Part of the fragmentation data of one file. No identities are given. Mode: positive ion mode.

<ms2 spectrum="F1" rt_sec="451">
<mz_values>184.1000</mz_values>
<intensity_values>1.00</intensity_values>
</ms2>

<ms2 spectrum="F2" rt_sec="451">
<mz_values>346.3000</mz_values>
<intensity_values>1.00</intensity_values>
</ms2>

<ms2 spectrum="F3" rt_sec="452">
<mz_values>184.1000</mz_values>
<intensity_values>1.00</intensity_values>
</ms2>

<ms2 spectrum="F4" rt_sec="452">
<mz_values>346.3000</mz_values>
<intensity_values>1.00</intensity_values>
</ms2>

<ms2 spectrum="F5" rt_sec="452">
<mz_values>184.1000</mz_values>
<intensity_values>1.00</intensity_values>
</ms2>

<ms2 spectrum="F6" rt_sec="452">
<mz_values>346.3000</mz_values>
<intensity_values>1.00</intensity_values>
</ms2>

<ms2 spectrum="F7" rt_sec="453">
<mz_values>184.1000</mz_values>
<intensity_values>1.00</intensity_values>
</ms2>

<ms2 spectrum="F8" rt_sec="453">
<mz_values>346.3000</mz_values>
<intensity_values>1.00</intensity_values>
</ms2>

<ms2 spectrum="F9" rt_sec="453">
<mz_values>184.1000</mz_values>
<intensity_values>1.00</intensity_values>
</ms2>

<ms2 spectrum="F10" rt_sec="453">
<mz_values>346.3000</mz_values>
<intensity_values>1.00</intensity_values>
</ms2>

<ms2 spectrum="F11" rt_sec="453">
<mz_values>184.1000</mz_values>
<intensity_values>1.00</intensity_values>
</ms2>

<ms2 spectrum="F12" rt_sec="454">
<mz_values>346.3000</mz_values>
<intensity_values>1.00</intensity_values>
</ms2>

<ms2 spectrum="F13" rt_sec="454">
<mz_values>184.1000</mz_values>
<intensity_values>1.00</intensity_values>
</ms2>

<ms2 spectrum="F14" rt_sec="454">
<mz_values>346.3000</mz_values>
<intensity_values>1.00</intensity_values>
</ms2>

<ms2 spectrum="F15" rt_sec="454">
<mz_values>184.1000</mz_values>
<intensity_values>1.00</intensity_values>
</ms2>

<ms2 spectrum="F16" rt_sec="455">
<mz_values>346.3000</mz_values>
<intensity_values>1.00</intensity_values>
</ms2>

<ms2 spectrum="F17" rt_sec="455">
<mz_values>184.1000</mz_values>
<intensity_values>1.00</intensity_values>
</ms2>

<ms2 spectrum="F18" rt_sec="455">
<mz_values>346.3000</mz_values>
<intensity_values>1.00</intensity_values>
</ms2>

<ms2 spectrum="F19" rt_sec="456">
<mz_values>184.1000</mz_values>
<intensity_values>1.00</intensity_values>
</ms2>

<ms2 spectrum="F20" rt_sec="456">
<mz_values>346.3000</mz_values>
<intensity_values>1.00</intensity_values>
</ms2>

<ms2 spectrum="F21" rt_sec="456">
<mz_values>184.1000</mz_values>
<intensity_values>1.00</intensity_values>
</ms2>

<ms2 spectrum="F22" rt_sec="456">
<mz_values>346.3000</mz_values>
<intensity_values>1.00</intensity_values>
</ms2>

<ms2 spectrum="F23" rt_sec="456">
<mz_values>184.1000</mz_values>
<intensity_values>1.00</intensity_values>
</ms2>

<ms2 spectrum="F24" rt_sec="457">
<mz_values>346.3000</mz_values>
<intensity_values>1.00</intensity_values>
</ms2>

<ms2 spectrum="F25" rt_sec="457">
<mz_values>184.1000</mz_values>
<intensity_values>1.00</intensity_values>
</ms2>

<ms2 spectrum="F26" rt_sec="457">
<mz_values>346.3000</mz_values>
<intensity_values>1.00</intensity_values>
</ms2>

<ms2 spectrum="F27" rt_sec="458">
<mz_values>184.1000</mz_values>
<intensity_values>1.00</intensity_values>
</ms2>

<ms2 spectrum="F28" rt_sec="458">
<mz_values>346.3000</mz_values>
<intensity_values>1.00</intensity_values>
</ms2>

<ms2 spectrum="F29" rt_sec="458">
<mz_values>184.1000</mz_values>
<intensity_values>1.00</intensity_values>
</ms2>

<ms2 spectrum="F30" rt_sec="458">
<mz_values>346.3000</mz_values>
<intensity_values>1.00</intensity_values>
</ms2>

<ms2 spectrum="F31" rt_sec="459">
<mz_values>184.1000</mz_values>
<intensity_values>1.00</intensity_values>
</ms2>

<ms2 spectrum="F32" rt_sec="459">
<mz_values>346.3000</mz_values>
<intensity_values>1.00</intensity_values>
</ms2>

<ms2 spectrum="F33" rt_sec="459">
<mz_values>184.1000</mz_values>
<intensity_values>1.00</intensity_values>
</ms2>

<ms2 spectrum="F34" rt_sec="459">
<mz_values>346.3000</mz_values>
<intensity_values>1.00</intensity_values>
</ms2>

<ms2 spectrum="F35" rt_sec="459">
<mz_values>184.1000</mz_values>
<intensity_values>1.00</intensity_values>
</ms2>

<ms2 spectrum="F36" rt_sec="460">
<mz_values>346.3000</mz_values>
<intensity_values>1.00</intensity_values>
</ms2>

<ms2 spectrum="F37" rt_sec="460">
<mz_values>184.1000</mz_values>
<intensity_values>1.00</intensity_values>
</ms2>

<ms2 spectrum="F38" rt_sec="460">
<mz_values>346.3000</mz_values>
<intensity_values>1.00</intensity_values>
</ms2>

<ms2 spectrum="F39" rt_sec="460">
<mz_values>184.1000</mz_values>
<intensity_values>1.00</intensity_values>
</ms2>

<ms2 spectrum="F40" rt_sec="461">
<mz_values>346.3000</mz_values>
<intensity_values>1.00</intensity_values>
</ms2>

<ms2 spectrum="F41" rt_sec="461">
<mz_values>184.1000</mz_values>
<intensity_values>1.00</intensity_values>
</ms2>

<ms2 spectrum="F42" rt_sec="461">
<mz_values>346.3000</mz_values>
<intensity_values>1.00</intensity_values>
</ms2>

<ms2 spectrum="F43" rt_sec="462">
<mz_values>184.1000</mz_values>
<intensity_values>1.00</intensity_values>
</ms2>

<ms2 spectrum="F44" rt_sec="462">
<mz_values>346.3000</mz_values>
<intensity_values>1.00</intensity_values>
</ms2>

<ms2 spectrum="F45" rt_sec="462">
<mz_values>346.3000</mz_values>
<intensity_values>1.00</intensity_values>
</ms2>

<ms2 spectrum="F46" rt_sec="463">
<mz_values>346.3000</mz_values>
<intensity_values>1.00</intensity_values>
</ms2>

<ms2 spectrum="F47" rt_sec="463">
<mz_values>346.3000</mz_values>
<intensity_values>1.00</intensity_values>
</ms2>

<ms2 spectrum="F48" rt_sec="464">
<mz_values>346.3000</mz_values>
<intensity_values>1.00</intensity_values>
</ms2>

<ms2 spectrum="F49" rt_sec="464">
<mz_values>346.3000</mz_values>
<intensity_values>1.00</intensity_values>
</ms2>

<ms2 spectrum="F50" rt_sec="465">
<mz_values>346.3000</mz_values>
<intensity_values>1.00</intensity_values>
</ms2>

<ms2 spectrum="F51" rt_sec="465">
<mz_values>346.3000</mz_values>
<intensity_values>1.00</intensity_values>
</ms2>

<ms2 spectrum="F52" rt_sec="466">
<mz_values>346.3000</mz_values>
<intensity_values>1.00</intensity_values>
</ms2>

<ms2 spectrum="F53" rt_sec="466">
<mz_values>346.3000</mz_values>
<intensity_values>1.00</intensity_values>
</ms2>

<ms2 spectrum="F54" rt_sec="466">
<mz_values>346.3000</mz_values>
<intensity_values>1.00</intensity_values>
</ms2>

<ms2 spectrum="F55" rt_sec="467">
<mz_values>346.3000</mz_values>
<intensity_values>1.00</intensity_values>
</ms2>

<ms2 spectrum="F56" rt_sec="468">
<mz_values>346.3000</mz_values>
<intensity_values>1.00</intensity_values>
</ms2>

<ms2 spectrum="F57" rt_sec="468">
<mz_values>346.3000</mz_values>
<intensity_values>1.00</intensity_values>
</ms2>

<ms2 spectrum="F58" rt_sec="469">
<mz_values>346.3000</mz_values>
<intensity_values>1.00</intensity_values>
</ms2>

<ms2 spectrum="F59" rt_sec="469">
<mz_values>346.3000</mz_values>
<intensity_values>1.00</intensity_values>
</ms2>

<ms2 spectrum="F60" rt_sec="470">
<mz_values>346.3000</mz_values>
<intensity_values>1.00</intensity_values>
</ms2>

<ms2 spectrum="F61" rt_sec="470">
<mz_values>346.3000</mz_values>
<intensity_values>1.00</intensity_values>
</ms2>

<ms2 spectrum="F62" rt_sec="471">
<mz_values>346.3000</mz_values>
<intensity_values>1.00</intensity_values>
</ms2>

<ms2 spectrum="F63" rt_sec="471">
<mz_values>346.3000</mz_values>
<intensity_values>1.00</intensity_values>
</ms2>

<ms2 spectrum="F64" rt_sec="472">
<mz_values>346.3000</mz_values>
<intensity_values>1.00</intensity_values>
</ms2>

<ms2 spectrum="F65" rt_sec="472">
<mz_values>346.3000</mz_values>
<intensity_values>1.00</intensity_values>
</ms2>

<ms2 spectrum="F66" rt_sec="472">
<mz_values>346.3000</mz_values>
<intensity_values>1.00</intensity_values>
</ms2>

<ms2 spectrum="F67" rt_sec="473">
<mz_values>346.3000</mz_values>
<intensity_values>1.00</intensity_values>
</ms2>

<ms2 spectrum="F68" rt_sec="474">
<mz_values>346.3000</mz_values>
<intensity_values>1.00</intensity_values>
</ms2>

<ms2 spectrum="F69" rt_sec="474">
<mz_values>346.3000</mz_values>
<intensity_values>1.00</intensity_values>
</ms2>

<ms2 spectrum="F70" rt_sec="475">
<mz_values>346.3000</mz_values>
<intensity_values>1.00</intensity_values>
</ms2>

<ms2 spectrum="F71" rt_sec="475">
<mz_values>346.3000</mz_values>
<intensity_values>1.00</intensity_values>
</ms2>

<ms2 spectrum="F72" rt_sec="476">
<mz_values>346.3000</mz_values>
<intensity_values>1.00</intensity_values>
</ms2>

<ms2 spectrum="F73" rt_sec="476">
<mz_values>346.3000</mz_values>
<intensity_values>1.00</intensity_values>
</ms2>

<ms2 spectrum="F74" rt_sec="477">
<mz_values>346.3000</mz_values>
<intensity_values>1.00</intensity_values>
</ms2>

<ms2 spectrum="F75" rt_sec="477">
<mz_values>346.3000</mz_values>
<intensity_values>1.00</intensity_values>
</ms2>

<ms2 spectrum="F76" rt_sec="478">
<mz_values>346.3000</mz_values>
<intensity_values>1.00</intensity_values>
</ms2>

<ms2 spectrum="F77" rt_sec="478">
<mz_values>346.3000</mz_values>
<intensity_values>1.00</intensity_values>
</ms2>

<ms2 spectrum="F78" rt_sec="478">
<mz_values>346.3000</mz_values>
<intensity_values>1.00</intensity_values>
</ms2>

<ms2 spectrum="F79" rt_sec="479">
<mz_values>346.3000</mz_values>
<intensity_values>1.00</intensity_values>
</ms2>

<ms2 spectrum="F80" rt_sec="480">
<mz_values>346.3000</mz_values>
<intensity_values>1.00</intensity_values>
</ms2>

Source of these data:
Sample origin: Mus musculus
Mass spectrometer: Agilent 6460 QQQ
This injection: metabolite timing: added before incubation; method: standard dilution 1 in 300; fraction: condensate; extract: no heat step; treatment: MED1 low-complexity domain with 150 nM RNA; material: liver metabolite extract with MED1 condensates
Study: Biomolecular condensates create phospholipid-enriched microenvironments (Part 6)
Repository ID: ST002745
